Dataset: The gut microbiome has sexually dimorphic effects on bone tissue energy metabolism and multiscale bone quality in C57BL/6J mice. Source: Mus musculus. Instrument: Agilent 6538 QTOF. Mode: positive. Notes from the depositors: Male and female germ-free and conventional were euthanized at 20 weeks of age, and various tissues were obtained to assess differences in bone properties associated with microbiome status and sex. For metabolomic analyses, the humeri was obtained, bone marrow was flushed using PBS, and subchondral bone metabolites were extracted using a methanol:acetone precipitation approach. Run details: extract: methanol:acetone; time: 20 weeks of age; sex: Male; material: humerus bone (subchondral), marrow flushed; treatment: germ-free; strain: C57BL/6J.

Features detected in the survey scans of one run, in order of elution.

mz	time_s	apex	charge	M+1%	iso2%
123.154	507	1.8e3	-	-	-
124.272	507	1.3e3	-	-	-
232.886	508	2.0e3	-	-	-
217.103	510	4.4e3	-	-	-
131.959	510	1.5e3	-	-	-
214.136	511	2.8e3	-	-	-
220.860	512	2.1e3	-	-	-
197.891	512	1.8e3	-	-	-
120.968	514	6.1e3	-	-	-
288.918	514	2.7e3	-	-	-
128.956	514	2.5e3	-	-	-
121.086	514	2.1e3	-	-	-
112.939	514	1.4e3	-	-	-
124.163	515	2.0e3	-	-	-
141.953	516	5.7e3	-	-	-
548.288	516	4.9e3	-	-	-
102.127	516	4.6e3	-	-	-
124.160	516	2.3e3	-	-	-
802.443	518	9.3e3	2	80	-
547.946	518	7.2e3	-	-	-
123.962	518	6.5e3	-	-	-
535.296	518	4.9e3	3	95	-
160.947	518	2.0e3	-	-	-
126.097	518	1.5e3	-	-	-
256.902	519	2.0e3	-	-	-
116.970	521	1.6e3	-	-	-
120.964	522	5.0e3	-	-	-
172.856	522	2.6e3	-	-	-
130.954	525	2.2e3	-	-	-
220.932	525	1.9e3	-	-	-
295.188	525	1.5e3	-	-	-
1259.934	525	1.2e3	-	-	-
110.974	526	1.5e3	-	-	-
562.624	527	6.4e3	3	77	-
824.452	527	6.1e3	1	42	-
554.331	527	3.1e3	-	-	-
128.960	527	2.2e3	-	-	-
108.957	529	5.8e3	-	-	-
305.154	530	2.0e3	-	-	-
124.272	530	1.2e3	-	-	-
128.948	531	2.8e3	-	-	-
126.997	531	1.7e3	-	-	-
107.947	533	7.6e3	-	-	-
110.005	533	3.1e3	-	-	-
100.939	534	2.4e3	-	-	-
125.960	534	1.3e3	-	-	-
104.951	534	1.3e3	-	-	-
113.935	535	2.7e3	-	-	-
116.970	535	2.1e3	-	-	-
133.964	535	1.6e3	-	-	-
570.995	537	6.2e3	-	-	-
120.964	537	5.5e3	-	-	-
577.303	537	4.5e3	-	-	-
846.469	537	4.4e3	2	80	-
564.647	537	4.2e3	3	64	-
594.636	537	4.1e3	-	-	-
434.729	537	3.4e3	-	-	-
148.110	537	3.0e3	-	-	-
130.084	537	2.0e3	-	-	-
144.923	537	1.5e3	-	-	-
117.935	538	1.6e3	-	-	-
217.097	540	4.4e3	-	-	-
1259.933	540	1.1e3	-	-	-
124.163	541	1.8e3	-	-	-
110.941	542	4.9e3	-	-	-
174.143	542	3.3e3	-	-	-
139.104	542	2.4e3	-	-	-
213.886	542	2.0e3	-	-	-
123.054	544	2.0e3	-	-	-
159.965	544	1.6e3	-	-	-
178.884	544	1.4e3	-	-	-
132.075	544	1.4e3	-	-	-
120.078	545	2.0e3	-	-	-
221.874	545	1.3e3	-	-	-
445.989	546	4.8e3	-	-	-
609.313	546	3.3e3	-	-	-
868.482	546	2.7e3	-	-	-
126.089	546	1.9e3	-	-	-
124.264	546	1.5e3	-	-	-
120.968	548	5.4e3	-	-	-
591.976	548	3.2e3	-	-	-
110.956	548	2.0e3	-	-	-
123.154	548	1.6e3	-	-	-
110.970	548	1.5e3	-	-	-
124.291	548	1.0e3	-	-	-
158.946	549	2.1e3	-	-	-
592.645	549	2.0e3	-	-	-
126.965	552	4.5e3	-	-	-
156.074	552	1.8e3	-	-	-
305.148	552	1.8e3	-	-	-
128.960	553	2.7e3	-	-	-
118.919	555	8.0e3	-	-	-
221.015	555	4.1e3	-	-	-
124.998	555	2.3e3	-	-	-
112.987	555	2.1e3	-	-	-
121.086	555	1.8e3	-	-	-
456.740	556	6.3e3	-	-	-
184.070	556	5.4e3	-	-	-
594.000	556	3.5e3	-	-	-
204.884	556	2.9e3	-	-	-
111.510	556	2.6e3	-	-	-
606.654	556	2.3e3	-	-	-
624.324	556	2.1e3	-	-	-
140.915	556	1.8e3	-	-	-
174.874	556	1.2e3	-	-	-
456.993	557	4.9e3	-	-	-
172.856	559	1.7e3	-	-	-
126.961	560	4.7e3	-	-	-
113.935	560	2.6e3	-	-	-
243.936	560	1.8e3	-	-	-
104.954	560	1.3e3	-	-	-
102.088	561	2.4e3	-	-	-
213.886	561	1.9e3	-	-	-
124.249	561	1.3e3	-	-	-
125.960	563	1.7e3	-	-	-
226.152	563	1.7e3	-	-	-
175.118	564	1.8e3	-	-	-
232.886	564	1.3e3	-	-	-
614.345	565	9.2e3	3	90	-
467.746	567	7.4e3	2	54	-
468.002	567	5.6e3	-	-	-
172.861	567	1.9e3	-	-	-
217.103	568	4.3e3	-	-	-
197.891	568	1.5e3	-	-	-
130.998	570	1.7e3	-	-	-
131.959	570	1.1e3	-	-	-
172.856	572	2.4e3	-	-	-
262.918	572	1.8e3	-	-	-
116.947	572	1.7e3	-	-	-
161.101	572	1.5e3	-	-	-
194.932	574	1.3e3	-	-	-
629.025	575	8.5e3	3	72	-
478.754	575	8.2e3	2	37	-
479.005	575	7.6e3	-	-	-
353.256	576	1.0e3	-	-	-
141.953	578	4.8e3	-	-	-
178.884	578	1.2e3	-	-	-
200.852	579	1.4e3	-	-	-
126.997	580	2.5e3	-	-	-
100.939	580	2.3e3	-	-	-
110.956	580	2.0e3	-	-	-
111.965	580	1.5e3	-	-	-
112.987	580	1.2e3	-	-	-
158.959	582	1.7e3	-	-	-
102.127	583	3.4e3	-	-	-
148.110	583	2.6e3	-	-	-
139.104	583	2.2e3	-	-	-
124.268	583	1.1e3	-	-	-
124.249	583	9.8e2	-	-	-
643.703	585	5.8e3	-	-	-
490.013	585	5.4e3	-	-	-
213.881	585	2.4e3	-	-	-
123.065	585	1.4e3	-	-	-
489.759	586	8.6e3	-	-	-
120.964	586	4.9e3	-	-	-
113.935	586	2.5e3	-	-	-
488.521	586	2.1e3	-	-	-
241.877	587	1.7e3	-	-	-
285.271	587	1.6e3	-	-	-
134.891	587	1.4e3	-	-	-
295.188	587	1.4e3	-	-	-
335.860	587	1.1e3	-	-	-
226.948	589	2.5e3	-	-	-
353.263	589	1.7e3	-	-	-
139.117	589	1.6e3	-	-	-
141.933	590	2.0e3	-	-	-
124.163	590	1.5e3	-	-	-
197.891	590	1.5e3	-	-	-
197.910	590	1.4e3	-	-	-
220.854	590	1.3e3	-	-	-
120.078	591	2.4e3	-	-	-
140.915	591	2.3e3	-	-	-
660.362	594	5.7e3	3	83	-
501.022	594	5.5e3	-	-	-
658.710	594	3.9e3	-	-	-
128.948	594	2.5e3	-	-	-
128.960	594	2.2e3	-	-	-
161.977	594	1.6e3	-	-	-
194.932	594	1.3e3	-	-	-
501.271	595	2.9e3	-	-	-
102.937	595	1.9e3	-	-	-
172.861	595	1.3e3	-	-	-
124.284	595	1.1e3	-	-	-
231.905	597	3.7e3	-	-	-
148.093	597	1.8e3	-	-	-
112.976	598	1.3e3	-	-	-
160.947	598	1.2e3	-	-	-
1221.975	598	1.2e3	-	-	-
198.125	600	1.3e3	-	-	-
1521.951	600	8.2e2	-	-	-
175.118	601	1.4e3	-	-	-
130.998	601	1.1e3	-	-	-
511.775	602	5.3e3	-	-	-
512.027	602	5.2e3	-	-	-
674.703	602	4.9e3	3	74	-
217.097	602	3.6e3	-	-	-
231.900	602	3.3e3	-	-	-
132.099	602	1.5e3	-	-	-
220.875	602	1.2e3	-	-	-
124.152	604	3.7e3	-	-	-
673.385	604	2.1e3	-	-	-
305.154	604	2.1e3	-	-	-
124.160	604	1.7e3	-	-	-
124.175	604	1.2e3	-	-	-
124.202	604	1.0e3	-	-	-
113.939	605	3.2e3	-	-	-
100.939	605	1.6e3	-	-	-
116.928	605	1.5e3	-	-	-
124.191	605	8.8e2	-	-	-
158.946	608	1.6e3	-	-	-
102.088	608	1.5e3	-	-	-
231.905	609	3.9e3	-	-	-
126.965	609	3.6e3	-	-	-
113.935	609	2.1e3	-	-	-
213.886	610	2.2e3	-	-	-
139.104	610	1.8e3	-	-	-
102.007	610	8.1e2	-	-	-
522.785	612	4.9e3	-	-	-
120.968	612	3.8e3	-	-	-
689.380	612	2.5e3	3	157	-
523.032	613	4.5e3	-	-	-
143.995	614	3.3e3	-	-	-
687.728	614	1.6e3	-	-	-
132.063	614	1.1e3	-	-	-
128.960	616	2.6e3	-	-	-
126.089	616	1.9e3	-	-	-
305.148	616	1.8e3	-	-	-
136.069	616	1.5e3	-	-	-
172.861	616	1.3e3	-	-	-
220.932	616	1.0e3	-	-	-
175.118	617	1.7e3	-	-	-
124.163	617	1.4e3	-	-	-
111.965	617	1.3e3	-	-	-
124.218	617	9.2e2	-	-	-
124.245	617	7.9e2	-	-	-
110.956	619	2.1e3	-	-	-
324.886	619	1.2e3	-	-	-
246.857	620	1.4e3	-	-	-
141.933	620	1.3e3	-	-	-
133.964	620	9.5e2	-	-	-
353.263	621	1.3e3	-	-	-
245.095	623	1.3e3	-	-	-
121.086	624	1.5e3	-	-	-
110.970	624	1.4e3	-	-	-
220.875	624	1.4e3	-	-	-
145.095	624	9.9e2	-	-	-
204.884	625	2.5e3	-	-	-
243.936	625	1.6e3	-	-	-
194.932	625	1.0e3	-	-	-
305.154	627	1.3e3	-	-	-
545.044	628	3.8e3	-	-	-
158.959	628	1.6e3	-	-	-
116.970	628	1.3e3	-	-	-
144.927	628	1.1e3	-	-	-
124.256	628	8.3e2	-	-	-
544.792	629	4.6e3	-	-	-
111.943	629	3.5e3	-	-	-
139.117	629	1.8e3	-	-	-
130.998	629	1.7e3	-	-	-
131.959	629	1.3e3	-	-	-
126.089	629	1.2e3	-	-	-
184.883	631	4.0e3	-	-	-
248.893	631	2.9e3	-	-	-
128.956	631	1.8e3	-	-	-
545.547	631	1.2e3	-	-	-
141.953	632	2.9e3	-	-	-
126.965	632	2.6e3	-	-	-
265.881	632	9.9e2	-	-	-
140.915	634	1.8e3	-	-	-
220.854	634	1.5e3	-	-	-
102.937	634	1.2e3	-	-	-
1559.909	634	1.2e3	-	-	-
213.881	636	2.0e3	-	-	-
125.960	636	1.3e3	-	-	-
132.063	636	1.1e3	-	-	-
555.798	638	3.1e3	-	-	-
556.052	638	2.5e3	-	-	-
204.889	638	2.0e3	-	-	-
116.928	638	1.4e3	-	-	-
161.977	639	1.9e3	-	-	-
157.886	639	1.4e3	-	-	-
124.264	639	9.6e2	-	-	-
102.007	639	7.6e2	-	-	-
217.097	640	3.6e3	-	-	-
297.164	640	9.6e2	-	-	-
178.884	642	1.8e3	-	-	-
128.960	642	1.8e3	-	-	-
353.263	642	1.6e3	-	-	-
179.904	643	1.2e3	-	-	-
161.101	643	1.1e3	-	-	-
148.110	644	2.0e3	-	-	-
172.856	644	1.4e3	-	-	-
566.805	646	4.0e3	2	65	-
126.961	646	3.3e3	-	-	-
198.121	647	1.2e3	-	-	-
193.991	647	1.0e3	-	-	-
120.078	649	1.7e3	-	-	-
148.093	649	1.3e3	-	-	-
301.134	649	1.2e3	-	-	-
197.886	649	1.2e3	-	-	-
305.154	650	1.8e3	-	-	-
285.271	651	2.1e3	-	-	-
120.964	653	3.3e3	-	-	-
578.063	653	2.6e3	-	-	-
220.932	653	1.3e3	-	-	-
116.102	653	8.7e2	-	-	-
116.947	655	1.6e3	-	-	-
220.927	655	1.1e3	-	-	-
217.097	657	3.9e3	-	-	-
577.813	657	2.0e3	-	-	-
139.100	658	2.0e3	-	-	-
245.095	658	1.5e3	-	-	-
220.875	658	1.5e3	-	-	-
104.104	661	2.0e3	-	-	-
141.933	661	1.3e3	-	-	-
295.188	662	1.4e3	-	-	-
174.874	662	1.4e3	-	-	-
587.829	662	1.3e3	-	-	-
139.117	662	1.3e3	-	-	-
110.974	662	1.3e3	-	-	-
132.063	662	1.1e3	-	-	-
124.253	662	7.4e2	-	-	-
111.940	665	3.5e3	-	-	-
126.089	665	1.4e3	-	-	-
124.963	668	5.4e3	-	-	-
118.907	668	2.4e3	-	-	-
226.152	668	1.4e3	-	-	-
125.960	668	1.2e3	-	-	-
100.939	669	1.5e3	-	-	-
124.338	669	8.0e2	-	-	-
156.887	670	9.0e3	-	-	-
246.857	670	1.1e3	-	-	-
126.961	672	2.6e3	-	-	-
102.123	672	2.0e3	-	-	-
599.829	672	1.9e3	-	-	-
161.977	673	1.7e3	-	-	-
113.935	674	1.8e3	-	-	-
241.877	674	1.6e3	-	-	-
141.953	676	2.9e3	-	-	-
243.936	676	1.5e3	-	-	-
128.948	677	1.3e3	-	-	-
140.911	677	1.3e3	-	-	-
110.956	677	1.1e3	-	-	-
107.070	677	1.0e3	-	-	-
172.861	679	1.7e3	-	-	-
110.970	679	1.4e3	-	-	-
148.089	679	1.0e3	-	-	-
114.088	679	1.0e3	-	-	-
611.082	680	2.5e3	-	-	-
611.332	680	1.6e3	-	-	-
214.838	680	1.4e3	-	-	-
178.884	680	1.1e3	-	-	-
143.991	681	2.3e3	-	-	-
609.845	681	2.0e3	-	-	-
245.095	681	1.5e3	-	-	-
175.118	681	1.1e3	-	-	-
136.927	683	7.4e3	-	-	-
288.918	683	1.7e3	-	-	-
102.937	683	1.2e3	-	-	-
128.948	685	1.2e3	-	-	-
197.910	687	1.9e3	-	-	-
200.852	687	1.5e3	-	-	-
621.841	688	2.8e3	-	-	-
620.602	688	2.1e3	-	-	-
174.874	688	1.2e3	-	-	-
243.888	688	8.4e2	-	-	-
102.123	689	1.8e3	-	-	-
179.904	689	9.7e2	-	-	-
246.857	692	1.4e3	-	-	-
125.960	692	1.3e3	-	-	-
114.088	692	8.9e2	-	-	-
143.995	693	3.0e3	-	-	-
123.054	695	2.1e3	-	-	-
124.152	696	2.6e3	-	-	-
121.086	696	1.8e3	-	-	-
633.350	696	1.6e3	-	-	-
132.899	696	1.3e3	-	-	-
215.083	696	1.2e3	-	-	-
633.097	698	2.5e3	-	-	-
105.940	698	2.2e3	-	-	-
102.937	698	1.4e3	-	-	-
295.188	698	1.0e3	-	-	-
124.175	698	9.1e2	-	-	-
323.221	698	8.8e2	-	-	-
217.103	699	3.7e3	-	-	-
139.104	699	1.4e3	-	-	-
124.183	700	7.6e2	-	-	-
324.886	702	1.4e3	-	-	-
197.886	702	1.0e3	-	-	-
1243.957	702	9.2e2	-	-	-
644.100	703	2.4e3	-	-	-
166.133	703	1.6e3	-	-	-
140.915	703	1.6e3	-	-	-
239.234	703	1.2e3	-	-	-
139.117	703	1.1e3	-	-	-
217.097	706	3.9e3	-	-	-
102.053	706	2.0e3	-	-	-
643.853	706	1.5e3	-	-	-
220.875	706	1.1e3	-	-	-
100.074	706	9.8e2	-	-	-
